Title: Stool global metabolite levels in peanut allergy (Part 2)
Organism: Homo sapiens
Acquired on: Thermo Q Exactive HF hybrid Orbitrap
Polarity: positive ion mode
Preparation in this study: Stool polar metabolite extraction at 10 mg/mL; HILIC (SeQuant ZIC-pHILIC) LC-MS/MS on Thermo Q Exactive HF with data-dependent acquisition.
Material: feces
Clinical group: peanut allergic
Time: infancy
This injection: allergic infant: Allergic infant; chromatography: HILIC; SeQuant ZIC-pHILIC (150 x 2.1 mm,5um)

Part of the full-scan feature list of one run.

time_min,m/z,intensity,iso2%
11.51,120.0449,2.3e5,-
11.51,102.0919,2.3e5,-
11.51,164.0673,2.3e5,-
11.51,192.1230,2.2e5,-
11.51,224.3254,2.1e5,-
11.51,169.1340,2.0e5,-
11.51,354.2863,1.7e5,-
11.51,345.1375,1.5e5,-
11.51,318.1296,1.4e5,-
11.51,180.1598,1.4e5,-
11.54,96.0448,5.9e5,-
11.54,233.1125,5.5e5,-
11.54,219.0982,4.7e5,-
11.54,227.0738,3.4e5,-
11.54,225.1580,2.9e5,-
11.54,225.0014,1.9e5,-
11.54,247.1044,1.9e5,-
11.54,245.2053,1.7e5,-
11.54,144.0714,1.5e5,-
11.54,109.0523,1.4e5,-
11.54,144.1339,1.4e5,-
11.54,225.0739,1.3e5,-
11.56,84.0813,8.1e5,-
11.56,135.1019,6.7e5,-
11.56,148.0921,4.6e5,-
11.56,233.1138,4.5e5,-
11.56,114.0919,4.3e5,-
11.56,139.0183,3.6e5,-
11.56,144.9824,3.0e5,-
11.56,450.2399,2.8e5,-
11.56,173.0924,2.6e5,-
11.56,169.0975,2.2e5,-
11.56,224.3852,2.0e5,-
11.56,225.8655,1.7e5,-
11.56,160.1085,1.4e5,-
11.56,202.2284,1.3e5,-
11.56,74.0244,1.3e5,-
11.59,273.0740,9.0e5,-
11.59,225.0646,7.3e5,-
11.59,252.1065,6.5e5,-
11.59,224.3224,3.9e5,-
11.59,180.1022,3.8e5,-
11.59,337.1246,2.8e5,-
11.59,213.0990,2.2e5,-
11.59,90.0919,1.7e5,-
11.59,367.1201,1.5e5,-
11.59,234.0969,1.5e5,-
11.62,96.0451,6.5e5,-
11.62,225.9288,4.0e5,-
11.62,348.1274,3.7e5,-
11.62,175.0292,2.1e5,-
11.62,136.0754,1.9e5,-
11.62,119.0898,1.5e5,-
11.62,337.1413,1.4e5,-
11.65,342.1411,5.2e5,-
11.65,202.0709,2.1e5,-
11.65,84.0589,1.7e5,-
11.67,147.6330,8.5e5,-
11.67,148.4892,7.9e5,-
11.67,252.1084,7.2e5,-
11.67,332.1910,5.1e5,-
11.67,206.1029,4.1e5,-
11.67,348.1304,3.4e5,-
11.67,277.1015,3.4e5,-
11.67,266.1848,3.4e5,-
11.67,152.1284,3.0e5,-
11.67,157.0612,3.0e5,-
11.67,131.0341,3.0e5,-
11.67,176.0688,1.7e5,-
11.70,148.1253,6.4e5,-
11.70,288.1199,4.4e5,-
11.70,132.0770,4.0e5,-
11.70,430.1810,4.0e5,-
11.70,277.1042,3.9e5,-
11.70,255.1347,3.4e5,-
11.70,180.0869,3.4e5,-
11.70,132.0762,2.6e5,-
11.70,148.0364,2.4e5,-
11.70,219.1343,2.1e5,-
11.70,77.9390,2.0e5,-
11.70,107.8735,1.9e5,-
11.70,158.0811,1.8e5,-
11.70,96.2214,1.7e5,-
11.70,148.1901,1.7e5,-
11.73,342.1375,7.6e5,-
11.73,162.0765,4.3e5,-
11.73,163.1330,2.6e5,-
11.73,204.0869,2.5e5,-
11.73,147.8130,1.9e5,-
11.75,170.0426,9.1e5,-
11.75,295.1118,7.0e5,-
11.75,288.1173,5.7e5,-
11.75,265.1147,4.7e5,-
11.75,147.6664,4.0e5,-
11.75,176.0556,3.9e5,-
11.75,114.0919,3.8e5,-
11.75,176.0924,3.7e5,-
11.75,85.0290,3.6e5,-
11.75,148.4562,3.3e5,-
11.75,351.1745,2.5e5,-
11.75,113.0003,1.3e5,-
11.78,264.0407,4.9e5,-
11.78,147.6346,4.9e5,-
11.78,101.0793,4.4e5,-
11.78,233.0759,2.4e5,-
11.78,252.0727,2.2e5,-
11.78,328.1599,2.2e5,-
11.81,148.0794,8.2e5,-
11.81,148.0422,7.3e5,-
11.81,148.1263,4.3e5,-
11.81,147.9909,2.4e5,-
11.81,148.1076,2.1e5,-
11.81,148.0147,2.0e5,-
11.81,148.1718,1.8e5,-
11.84,104.0521,7.7e5,-
11.84,128.0707,6.8e5,-
11.84,170.0429,6.5e5,-
11.84,261.1569,5.3e5,-
11.84,176.1036,4.5e5,-
11.84,148.0966,4.2e5,-
11.84,148.0314,4.0e5,-
11.84,264.1956,4.0e5,-
11.84,152.1284,3.5e5,-
11.86,148.4901,5.1e5,-
11.86,273.1539,3.9e5,-
11.86,104.3241,3.4e5,-
11.86,87.0592,3.3e5,-
11.86,273.1569,2.4e5,-
11.89,212.0543,9.2e5,-
11.89,132.1022,6.9e5,-
11.89,318.1785,5.6e5,-
11.89,103.8191,3.6e5,-
11.89,118.0399,3.3e5,-
11.89,87.0300,3.3e5,-
11.89,118.3912,3.1e5,-
11.89,118.0669,2.4e5,-
11.89,103.8199,1.6e5,-
11.89,77.7571,1.3e5,-
11.92,128.0711,8.1e5,-
11.92,118.0733,8.0e5,-
11.92,105.0681,7.8e5,-
11.92,318.1756,7.5e5,-
11.92,261.1545,5.2e5,-
11.92,104.0602,4.7e5,-
11.92,68.0503,3.9e5,-
11.92,162.0766,3.7e5,-
11.92,104.1093,3.5e5,-
11.92,117.8059,3.5e5,-
11.92,118.3683,3.0e5,-
11.94,82.0658,4.8e5,-
11.94,100.0941,3.2e5,-
11.94,86.0750,2.7e5,-
11.94,248.1742,1.3e5,-
11.97,83.0498,5.8e5,-
11.97,118.3924,5.1e5,-
11.97,340.1578,3.7e5,-
11.97,104.0330,2.2e5,-
11.97,121.7768,2.1e5,-
11.97,96.2189,1.9e5,-
12.00,117.7820,6.2e5,-
12.00,230.1227,4.9e5,-
12.00,101.0418,4.5e5,-
12.00,100.0581,3.5e5,-
12.03,301.1492,6.2e5,-
12.03,230.2482,4.7e5,-
12.03,142.0865,4.0e5,-
12.03,139.0556,3.2e5,-
12.03,162.0767,3.2e5,-
12.03,117.7832,2.9e5,-
12.03,265.0894,1.9e5,-
12.03,118.1789,1.3e5,-
12.06,139.0181,4.4e5,-
12.06,105.0683,3.1e5,-
12.06,163.1330,2.0e5,-
12.06,320.1470,1.6e5,-
12.06,160.0971,1.6e5,-
12.08,230.1243,6.4e5,-
12.08,231.1833,5.5e5,-
12.08,176.0559,4.6e5,-
12.08,301.1519,3.9e5,-
12.08,329.1719,3.8e5,-
12.08,72.0816,3.5e5,-
12.08,100.0946,2.4e5,-
12.08,100.0584,2.2e5,-
12.08,212.1753,2.1e5,-
12.08,320.1435,1.9e5,-
12.08,252.0971,1.6e5,-
12.08,165.0883,1.5e5,-
12.08,231.0176,1.4e5,-
12.08,103.0646,1.4e5,-
12.11,286.0908,4.4e5,-
12.11,88.0399,2.5e5,-
12.11,244.2034,2.5e5,-
12.11,283.0918,2.4e5,-
12.11,79.0438,2.0e5,-
12.11,243.1078,1.9e5,-
12.11,101.0424,1.7e5,-
12.11,315.1574,1.5e5,-
12.11,310.1117,1.4e5,-
12.11,121.7880,1.2e5,-
12.11,107.8809,1.2e5,-
12.13,329.1759,4.0e5,-
12.13,123.0406,2.7e5,-
12.13,212.1767,1.8e5,-
12.13,328.1618,1.7e5,-
12.13,280.1133,1.7e5,-
12.13,229.3583,1.6e5,-
12.13,169.0972,1.3e5,-
12.13,229.3613,1.3e5,-
12.16,180.0870,3.1e5,-
12.16,148.0973,2.1e5,-
12.16,276.1652,1.6e5,-
12.16,97.9919,1.5e5,-
12.18,280.1378,7.3e5,-
12.18,313.1044,5.1e5,-
12.18,313.1014,4.5e5,-
12.18,286.0933,4.5e5,-
12.18,256.1358,2.5e5,-
12.18,252.1064,2.3e5,-
12.18,303.1679,1.9e5,-
12.18,191.0671,1.8e5,-
12.18,192.0860,1.8e5,-
12.18,267.1284,1.7e5,-
12.18,384.1514,1.7e5,-
12.18,249.1075,1.4e5,-
12.20,303.1650,2.3e5,-
12.20,511.1609,1.7e5,-
12.20,171.1497,1.6e5,-
12.20,280.1161,1.4e5,-
12.22,280.1402,6.9e5,-
12.22,110.0575,6.3e5,-
12.22,176.0561,3.0e5,-
12.22,511.1669,1.5e5,-
12.25,139.0184,5.4e5,-
12.25,146.1181,2.6e5,-
12.25,324.1307,1.7e5,-
12.25,252.1092,1.6e5,-
12.25,409.1663,1.6e5,-
12.25,206.1030,1.5e5,-
12.25,249.1094,1.5e5,-
12.25,276.1681,1.4e5,-
12.25,170.1652,1.3e5,-
12.27,262.0391,5.6e5,-
12.27,262.0368,5.3e5,-
12.27,324.1274,2.2e5,-
12.27,113.0713,2.2e5,-
12.27,205.1176,1.8e5,-
12.27,276.1176,1.5e5,-
12.27,403.1327,1.3e5,-
12.29,164.0922,8.7e5,-
12.29,409.1621,2.1e5,-
12.29,269.1208,1.5e5,-
12.29,269.0780,1.3e5,-
12.32,247.1390,3.6e5,-
12.32,146.1181,2.1e5,-
12.32,205.1192,1.8e5,-
12.32,193.0829,1.4e5,-
12.32,90.0920,1.4e5,-
12.32,310.1481,1.3e5,-
12.34,198.0855,6.7e5,-
12.34,247.1411,3.3e5,-
12.34,245.1143,2.6e5,-
12.34,113.0717,1.9e5,-
12.37,175.1084,2.9e5,-
12.37,118.0646,1.6e5,-
12.37,310.1515,1.5e5,-
12.40,245.1123,2.5e5,-
12.42,131.0344,8.1e5,-
12.42,166.0715,6.1e5,-
12.42,102.1284,4.0e5,-
12.42,201.1606,3.3e5,-
12.42,118.0639,2.7e5,-
12.42,105.0429,1.5e5,-
12.42,178.0716,1.5e5,-
12.45,247.1299,5.2e5,-
12.45,201.1601,3.3e5,-
12.45,193.0082,1.8e5,-
12.45,246.1462,1.7e5,34
12.47,247.1282,5.8e5,-
12.47,193.0091,2.6e5,-
12.47,382.1566,2.1e5,-
12.47,360.1747,1.6e5,-
12.47,192.0329,1.6e5,-
12.49,176.0673,3.7e5,-
12.51,198.0858,1.5e5,-
12.53,190.0117,3.7e5,-
12.53,234.0781,2.6e5,-
12.53,246.1572,2.5e5,-
12.53,246.1551,2.0e5,-
12.53,382.1604,1.9e5,-
12.53,360.1785,1.5e5,-
12.55,185.0565,1.9e5,-
12.55,192.0332,1.4e5,-
12.57,123.0409,3.6e5,-
12.57,185.0561,2.4e5,-
12.57,360.1484,1.9e5,-
12.57,148.0973,1.5e5,-
12.59,124.0874,7.4e5,-
12.59,151.5972,6.0e5,-
12.59,267.1713,4.6e5,-
12.59,218.1504,4.3e5,-
12.59,255.0657,2.9e5,-
12.59,234.0762,2.2e5,-
12.59,255.0633,2.2e5,-
12.59,152.1286,2.0e5,-
12.59,169.0976,1.8e5,-
12.59,97.9921,1.6e5,-
12.59,103.1236,1.6e5,-
12.59,209.1393,1.5e5,-
12.59,156.0775,1.3e5,-
12.61,232.1659,7.2e5,-
12.61,296.0962,1.7e5,-
12.61,114.1031,1.3e5,-
12.64,315.1536,3.0e5,-
12.64,296.0992,1.7e5,-
12.64,401.0632,1.3e5,-
12.68,315.1565,3.3e5,-
12.68,270.0994,2.6e5,-
12.70,98.0607,5.8e5,-
12.70,287.1362,2.9e5,-
12.70,270.1018,2.4e5,-
12.70,401.0590,1.5e5,-
12.72,267.1694,3.9e5,-
12.72,287.1337,2.6e5,-
12.72,277.1408,2.0e5,-
12.72,209.1406,1.7e5,-
12.74,365.1039,4.5e5,-
12.76,144.0660,7.4e5,-
12.76,365.1069,6.0e5,-
12.76,172.0722,2.3e5,-
12.76,88.0764,2.0e5,-
12.76,277.1381,1.7e5,-
12.76,360.1519,1.5e5,-
12.76,126.1031,1.5e5,-
12.76,191.1397,1.3e5,-
12.78,303.1653,5.3e5,-
12.78,213.0990,2.4e5,-
12.82,303.1670,6.7e5,-
12.82,170.1656,4.8e5,-
12.85,247.1280,2.3e5,-
12.87,247.1297,4.9e5,-
12.87,202.0689,2.2e5,-
12.87,171.1497,1.7e5,-
12.87,164.0922,1.5e5,-
12.91,119.0901,8.4e5,-
12.91,146.0817,7.4e5,-
12.91,149.0642,5.6e5,-
12.91,144.0660,4.3e5,-
12.91,84.0451,4.0e5,-
12.91,190.0713,3.9e5,-
12.91,176.0925,3.9e5,-
12.91,264.1180,3.5e5,-
12.91,264.1198,3.2e5,-
12.91,354.2834,3.2e5,-
12.91,102.0556,2.1e5,-
12.91,150.0589,1.6e5,-
12.91,105.0746,1.3e5,-
12.95,255.0621,2.8e5,-
12.95,198.1607,1.3e5,-
12.97,205.1188,8.4e5,-
12.97,225.1239,2.5e5,-
12.97,255.0602,2.5e5,-
13.00,169.0977,1.9e5,-
13.00,219.1345,1.4e5,-
13.00,175.1446,1.4e5,-
13.02,213.0988,2.6e5,-
13.02,97.9921,1.7e5,-
13.02,171.1496,1.6e5,-
13.02,106.0869,1.5e5,-
13.04,146.1543,8.2e5,-
13.04,152.1286,3.1e5,-
13.04,210.0980,1.7e5,-
13.09,289.1518,2.6e5,-
13.09,289.1495,2.2e5,-
13.11,156.0772,6.8e5,-
13.11,230.1866,1.9e5,-
13.11,145.1341,1.7e5,-
13.11,130.0504,1.4e5,-
13.11,214.0916,1.4e5,-
13.15,213.0988,3.1e5,-
13.15,192.0508,2.5e5,-
13.15,278.1236,1.6e5,-
13.17,319.1622,4.1e5,-
13.17,160.0973,3.5e5,-
13.19,200.1398,2.7e5,-
13.19,262.1410,1.3e5,-
13.21,146.9809,1.9e5,-
13.21,214.0911,1.5e5,-
13.21,262.1387,1.5e5,-
13.21,192.0509,1.4e5,-
13.23,329.0965,1.8e5,-
13.25,319.1604,3.8e5,-
13.25,329.0994,1.7e5,-
13.25,278.1260,1.6e5,-
13.27,123.0409,6.1e5,-
13.27,275.1727,1.8e5,10
13.30,225.1236,1.6e5,-
13.30,204.0872,1.3e5,-
13.32,275.1701,1.9e5,-
13.34,123.1005,1.7e5,-
